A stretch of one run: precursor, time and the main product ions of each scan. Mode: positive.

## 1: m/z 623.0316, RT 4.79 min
269.920 <5>; 287.930 <5>; 289.927 <6>; 291.926 <4>; 309.938 <4>; 331.943 <13>; 351.948 <9>; 353.945 <5>; 373.956 <5>; 393.961 <23>; 395.957 <5>; 413.969 <16>; 415.964 <17>; 455.982 <23>; 457.977 <8>; 475.989 <23>; 477.984 <40>; 540.003 <100>; 541.007 <9>; 558.015 <34>; 621.415 <16>; 623.032 <89>

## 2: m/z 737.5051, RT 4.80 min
735.452 <1>; 737.505 <100>

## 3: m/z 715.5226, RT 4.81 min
59.006 <3>; 87.003 <3>; 99.043 <11>; 101.059 <3>; 115.040 <13>; 117.057 <100>; 118.061 <6>; 157.094 <11>; 175.107 <48>; 176.111 <5>; 233.155 <17>; 234.158 <3>; 291.200 <3>; 309.211 <3>; 633.413 <3>; 683.867 <2>; 712.371 <6>; 712.874 <6>; 713.405 <35>; 713.896 <7>

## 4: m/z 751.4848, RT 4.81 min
677.450 <1>; 679.463 <11>; 680.468 <4>; 681.468 <1>; 748.402 <1>; 748.899 <1>; 749.409 <3>; 749.469 <7>; 749.908 <3>; 751.484 <100>

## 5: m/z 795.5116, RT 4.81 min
737.505 <7>; 738.505 <2>; 793.433 <1>; 793.494 <1>; 793.931 <1>; 795.511 <100>

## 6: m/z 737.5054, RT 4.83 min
735.455 <3>; 737.505 <100>

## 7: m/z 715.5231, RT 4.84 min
59.005 <6>; 81.029 <3>; 87.004 <3>; 99.043 <16>; 101.061 <4>; 115.041 <21>; 116.045 <4>; 117.057 <100>; 118.061 <8>; 157.095 <14>; 159.106 <4>; 175.106 <47>; 176.108 <5>; 233.154 <17>; 234.156 <4>; 633.412 <4>; 661.374 <3>; 683.365 <3>; 712.383 <10>; 712.876 <11>; 713.405 <69>; 713.903 <4>

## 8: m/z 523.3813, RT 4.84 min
81.030 <20>; 86.056 <9>; 97.028 <27>; 99.043 <85>; 115.041 <72>; 116.044 <15>; 117.056 <36>; 129.071 <16>; 157.094 <100>; 158.099 <19>; 195.064 <13>; 226.100 <9>; 313.152 <12>; 329.183 <9>; 371.151 <35>; 419.174 <14>; 482.797 <8>; 483.797 <9>; 490.309 <8>; 520.264 <20>; 520.326 <17>; 521.333 <10>

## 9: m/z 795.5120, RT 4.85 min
117.020 <1>; 117.056 <1>; 136.045 <1>; 330.185 <1>; 357.132 <1>; 371.157 <1>; 713.399 <1>; 737.504 <9>; 738.505 <5>; 739.511 <1>; 753.486 <1>; 757.434 <1>; 764.446 <1>; 791.984 <1>; 792.425 <1>; 792.527 <1>; 792.918 <1>; 793.495 <22>; 793.935 <2>; 795.511 <100>

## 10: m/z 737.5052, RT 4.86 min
734.400 <1>; 735.460 <6>; 737.505 <100>

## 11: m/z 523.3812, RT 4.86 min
81.030 <13>; 97.028 <8>; 99.044 <41>; 115.041 <75>; 117.057 <16>; 157.094 <100>; 158.097 <11>; 175.106 <7>; 195.063 <5>; 211.125 <4>; 293.163 <5>; 311.175 <7>; 329.189 <10>; 331.165 <4>; 347.197 <4>; 357.136 <7>; 371.156 <7>; 419.166 <4>; 437.180 <4>; 482.292 <6>; 490.304 <8>; 520.267 <6>

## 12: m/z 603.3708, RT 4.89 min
195.063 <1>; 301.159 <1>; 331.160 <2>; 389.206 <2>; 447.250 <1>; 448.252 <1>; 469.315 <1>; 503.320 <1>; 519.256 <1>; 545.365 <20>; 546.368 <6>; 547.370 <1>; 561.324 <2>; 562.329 <1>; 563.353 <1>; 563.843 <2>; 564.332 <1>; 599.856 <3>; 600.374 <26>; 600.879 <15>; 601.379 <7>; 603.370 <100>

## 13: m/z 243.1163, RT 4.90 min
98.023 <11>; 98.938 <100>; 103.019 <7>; 116.952 <43>; 120.046 <16>; 127.052 <4>; 134.964 <20>; 139.973 <7>; 152.979 <4>; 154.045 <14>; 198.095 <4>; 199.104 <8>

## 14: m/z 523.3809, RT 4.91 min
81.028 <12>; 97.028 <20>; 99.044 <65>; 115.041 <66>; 117.056 <14>; 157.094 <100>; 158.096 <14>; 311.176 <16>; 313.153 <22>; 317.194 <11>; 329.185 <19>; 347.205 <11>; 486.272 <13>; 490.303 <17>; 490.809 <15>; 493.280 <13>; 497.319 <14>; 497.807 <10>; 519.828 <28>; 520.262 <10>; 520.330 <76>; 520.826 <24>

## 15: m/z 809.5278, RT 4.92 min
737.507 <7>; 738.508 <3>; 739.507 <1>; 807.957 <1>; 809.527 <100>

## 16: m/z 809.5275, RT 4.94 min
737.505 <7>; 738.507 <2>; 739.515 <1>; 807.436 <1>; 807.517 <1>; 809.527 <100>

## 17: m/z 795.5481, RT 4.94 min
793.496 <1>; 795.548 <100>

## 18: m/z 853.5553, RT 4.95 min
795.543 <2>; 796.549 <1>; 853.554 <100>

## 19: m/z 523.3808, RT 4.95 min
59.005 <26>; 89.020 <36>; 115.041 <39>; 117.057 <36>; 126.021 <21>; 157.094 <22>; 195.061 <56>; 315.177 <20>; 327.166 <23>; 345.183 <32>; 371.155 <20>; 489.300 <41>; 490.305 <41>; 490.806 <45>; 497.311 <53>; 497.811 <22>; 498.815 <26>; 519.827 <79>; 520.260 <49>; 520.326 <100>; 520.831 <69>; 521.325 <22>

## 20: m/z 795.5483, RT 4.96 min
795.548 <100>

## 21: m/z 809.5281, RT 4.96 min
131.038 <1>; 737.505 <8>; 738.510 <3>; 739.514 <1>; 807.443 <1>; 807.509 <1>; 807.949 <1>; 809.528 <100>

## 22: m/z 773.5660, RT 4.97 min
59.005 <3>; 97.027 <2>; 99.044 <7>; 101.059 <2>; 115.041 <12>; 117.057 <100>; 118.060 <9>; 133.052 <2>; 157.093 <5>; 175.107 <53>; 176.110 <7>; 233.154 <17>; 234.159 <5>; 291.201 <3>; 349.247 <2>; 770.432 <3>; 770.933 <2>; 771.444 <15>; 771.938 <5>

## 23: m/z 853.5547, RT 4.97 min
795.546 <5>; 796.553 <2>; 797.546 <1>; 851.471 <1>; 851.535 <1>; 851.983 <1>; 853.554 <100>

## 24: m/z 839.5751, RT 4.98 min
117.056 <1>; 131.039 <1>; 817.530 <5>; 818.538 <3>; 819.533 <1>; 836.461 <1>; 837.522 <16>; 837.987 <2>; 839.575 <100>

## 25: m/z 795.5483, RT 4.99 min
793.495 <1>; 795.548 <100>

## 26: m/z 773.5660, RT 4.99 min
59.006 <4>; 87.005 <2>; 99.043 <9>; 101.059 <2>; 115.041 <15>; 117.057 <100>; 118.061 <8>; 157.093 <12>; 159.111 <2>; 175.107 <63>; 176.110 <5>; 233.155 <20>; 234.157 <6>; 251.165 <4>; 291.203 <4>; 309.214 <2>; 691.465 <3>; 770.443 <2>; 771.447 <38>; 771.941 <13>

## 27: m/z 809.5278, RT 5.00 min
131.039 <1>; 735.492 <1>; 737.506 <7>; 738.510 <3>; 739.518 <1>; 807.510 <12>; 807.945 <1>; 809.527 <100>

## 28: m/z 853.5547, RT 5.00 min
795.549 <9>; 796.556 <4>; 797.558 <1>; 850.552 <1>; 851.537 <4>; 851.975 <2>; 853.555 <100>

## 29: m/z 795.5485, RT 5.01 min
793.496 <2>; 795.548 <100>

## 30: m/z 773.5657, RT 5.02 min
59.005 <4>; 87.005 <3>; 99.043 <8>; 101.060 <7>; 115.041 <21>; 117.057 <100>; 118.060 <13>; 157.094 <12>; 159.108 <2>; 173.089 <3>; 175.106 <52>; 176.111 <3>; 233.155 <19>; 234.158 <3>; 251.168 <3>; 291.201 <5>; 691.460 <7>; 770.431 <3>; 770.498 <3>; 770.904 <2>; 771.447 <59>; 771.942 <21>

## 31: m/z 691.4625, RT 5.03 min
89.020 <1>; 133.055 <1>; 195.063 <1>; 649.409 <1>; 651.412 <1>; 651.914 <1>; 652.411 <1>; 658.411 <1>; 658.916 <1>; 687.927 <2>; 688.420 <1>; 689.368 <2>; 689.868 <1>; 691.462 <100>

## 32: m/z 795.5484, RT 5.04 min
793.522 <4>; 795.547 <100>

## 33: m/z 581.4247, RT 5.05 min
81.029 <12>; 97.028 <6>; 99.043 <44>; 115.041 <51>; 117.058 <19>; 131.038 <12>; 133.053 <9>; 157.094 <100>; 158.097 <25>; 195.063 <7>; 540.281 <9>; 541.344 <14>; 544.320 <7>; 548.336 <35>; 548.837 <17>; 549.338 <7>; 577.853 <10>; 578.362 <27>; 578.859 <10>; 579.161 <8>; 579.294 <8>; 579.355 <12>

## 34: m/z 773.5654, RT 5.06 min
99.043 <10>; 115.040 <12>; 117.057 <80>; 118.061 <7>; 133.057 <9>; 157.093 <16>; 175.107 <49>; 176.110 <5>; 233.155 <24>; 603.413 <6>; 691.458 <16>; 702.948 <6>; 741.410 <13>; 741.914 <7>; 742.423 <6>; 769.495 <8>; 769.991 <15>; 770.421 <33>; 770.491 <9>; 770.920 <35>; 771.446 <100>; 771.940 <24>

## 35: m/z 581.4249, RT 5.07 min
59.006 <3>; 81.030 <9>; 97.028 <12>; 99.043 <35>; 115.041 <51>; 116.044 <4>; 117.056 <20>; 133.057 <4>; 157.094 <100>; 158.097 <11>; 175.105 <6>; 233.152 <4>; 541.341 <10>; 541.844 <5>; 542.345 <4>; 548.342 <10>; 548.846 <6>; 549.346 <4>; 577.855 <13>; 578.359 <22>; 578.863 <9>; 579.384 <4>

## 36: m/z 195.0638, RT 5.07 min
83.020 <5>; 98.023 <2>; 109.004 <3>; 110.036 <22>; 123.009 <17>; 138.035 <100>; 139.038 <5>; 195.064 <24>

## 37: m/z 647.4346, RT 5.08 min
133.054 <1>; 295.134 <1>; 296.136 <1>; 353.180 <1>; 563.361 <1>; 603.404 <1>; 605.388 <1>; 606.390 <1>; 607.373 <1>; 607.886 <1>; 610.360 <1>; 614.386 <1>; 614.884 <1>; 625.390 <6>; 626.394 <2>; 627.404 <1>; 643.895 <3>; 644.402 <2>; 644.894 <1>; 645.373 <1>; 645.841 <1>; 647.434 <100>

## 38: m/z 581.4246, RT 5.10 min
81.029 <9>; 97.028 <9>; 99.043 <39>; 100.047 <7>; 101.059 <6>; 115.041 <51>; 116.043 <6>; 117.058 <19>; 133.055 <6>; 157.094 <100>; 158.097 <13>; 195.063 <5>; 541.338 <15>; 541.845 <14>; 544.322 <6>; 548.344 <9>; 548.845 <6>; 555.340 <6>; 577.858 <17>; 578.367 <18>; 578.859 <7>; 579.370 <5>

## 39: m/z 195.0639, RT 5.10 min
83.021 <5>; 109.004 <4>; 110.036 <24>; 111.020 <3>; 123.010 <17>; 138.035 <100>; 139.037 <3>; 154.044 <4>; 195.063 <24>

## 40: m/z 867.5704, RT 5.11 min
795.548 <5>; 796.552 <1>; 797.556 <1>; 865.557 <1>; 867.570 <100>

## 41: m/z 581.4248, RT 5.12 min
99.043 <35>; 115.041 <48>; 116.043 <8>; 117.057 <20>; 157.094 <100>; 158.096 <15>; 175.109 <8>; 195.065 <9>; 478.276 <10>; 540.334 <17>; 540.836 <12>; 541.339 <33>; 541.841 <18>; 544.319 <14>; 548.349 <13>; 548.853 <10>; 563.335 <9>; 563.837 <7>; 577.352 <7>; 577.865 <20>; 578.368 <26>; 578.859 <14>

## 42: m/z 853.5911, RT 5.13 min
853.591 <100>

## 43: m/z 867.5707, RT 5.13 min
795.548 <4>; 796.557 <1>; 797.554 <1>; 865.557 <1>; 867.570 <100>

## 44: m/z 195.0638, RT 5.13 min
69.002 <2>; 83.020 <7>; 109.004 <3>; 110.036 <26>; 111.021 <3>; 123.009 <13>; 138.035 <100>; 139.039 <3>; 154.043 <3>; 195.063 <28>

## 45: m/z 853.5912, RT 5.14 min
851.542 <1>; 853.591 <100>

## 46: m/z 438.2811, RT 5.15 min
435.270 <1>; 435.778 <1>; 438.280 <100>

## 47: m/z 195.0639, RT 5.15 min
83.021 <6>; 98.022 <2>; 109.004 <5>; 110.036 <21>; 123.010 <15>; 138.035 <100>; 139.038 <4>; 154.044 <3>; 195.064 <29>

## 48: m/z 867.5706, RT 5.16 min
795.543 <5>; 796.552 <1>; 864.561 <1>; 865.484 <1>; 865.559 <6>; 865.987 <1>; 867.570 <100>

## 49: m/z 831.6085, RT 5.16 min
59.004 <3>; 97.027 <2>; 99.043 <8>; 101.059 <3>; 115.040 <9>; 117.057 <100>; 118.061 <8>; 133.054 <2>; 135.071 <2>; 157.094 <10>; 159.109 <2>; 173.090 <3>; 175.106 <63>; 176.109 <7>; 233.154 <24>; 234.157 <4>; 291.203 <4>; 349.245 <3>; 829.492 <19>

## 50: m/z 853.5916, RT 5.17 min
851.538 <1>; 853.591 <100>

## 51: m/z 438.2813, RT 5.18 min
203.089 <1>; 435.272 <1>; 435.775 <1>; 438.280 <100>

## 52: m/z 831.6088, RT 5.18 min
87.005 <2>; 97.028 <3>; 99.043 <10>; 101.061 <3>; 115.041 <17>; 117.057 <100>; 118.059 <6>; 135.071 <3>; 157.095 <12>; 159.109 <3>; 173.089 <3>; 175.107 <52>; 176.112 <6>; 215.143 <3>; 233.155 <23>; 234.158 <2>; 291.203 <8>; 349.246 <3>; 749.505 <6>; 797.506 <3>; 829.495 <31>; 829.990 <3>

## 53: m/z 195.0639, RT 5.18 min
83.020 <9>; 98.023 <2>; 109.004 <4>; 110.036 <22>; 111.020 <2>; 123.009 <16>; 138.035 <100>; 139.038 <3>; 154.045 <4>; 195.063 <28>

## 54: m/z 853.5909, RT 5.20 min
851.545 <1>; 853.591 <100>

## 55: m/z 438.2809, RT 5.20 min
435.275 <1>; 438.280 <100>

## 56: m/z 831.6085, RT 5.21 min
59.006 <5>; 99.043 <15>; 101.059 <7>; 115.041 <20>; 117.057 <100>; 118.061 <8>; 131.039 <3>; 157.094 <11>; 159.109 <3>; 175.106 <61>; 176.109 <8>; 215.140 <3>; 233.155 <21>; 234.156 <6>; 291.199 <6>; 749.507 <11>; 750.511 <7>; 751.514 <2>; 828.495 <5>; 828.977 <2>; 829.490 <39>; 829.987 <7>

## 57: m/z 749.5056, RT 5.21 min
89.021 <1>; 707.464 <1>; 709.454 <1>; 709.962 <1>; 710.456 <1>; 745.459 <1>; 745.780 <3>; 745.966 <1>; 746.121 <2>; 746.456 <2>; 746.963 <1>; 747.413 <2>; 747.914 <2>; 749.505 <100>

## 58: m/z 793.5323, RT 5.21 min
709.956 <1>; 710.458 <1>; 749.955 <1>; 751.479 <1>; 753.491 <1>; 789.490 <1>; 789.989 <2>; 790.161 <1>; 790.489 <2>; 791.003 <1>; 791.448 <2>; 791.522 <2>; 791.938 <1>; 793.532 <100>

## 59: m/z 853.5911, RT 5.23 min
851.570 <4>; 851.996 <1>; 853.591 <100>

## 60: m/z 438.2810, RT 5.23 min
210.199 <1>; 229.135 <1>; 435.266 <1>; 438.281 <100>

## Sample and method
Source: Paenibacillus
Instrument: impact HD
Study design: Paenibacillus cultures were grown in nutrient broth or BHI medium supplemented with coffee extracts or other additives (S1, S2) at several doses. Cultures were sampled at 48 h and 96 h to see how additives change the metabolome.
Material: bacterial culture extract
Time: 96 h
Treatment: no additive
Medium: Nutrient Broth
Dataset: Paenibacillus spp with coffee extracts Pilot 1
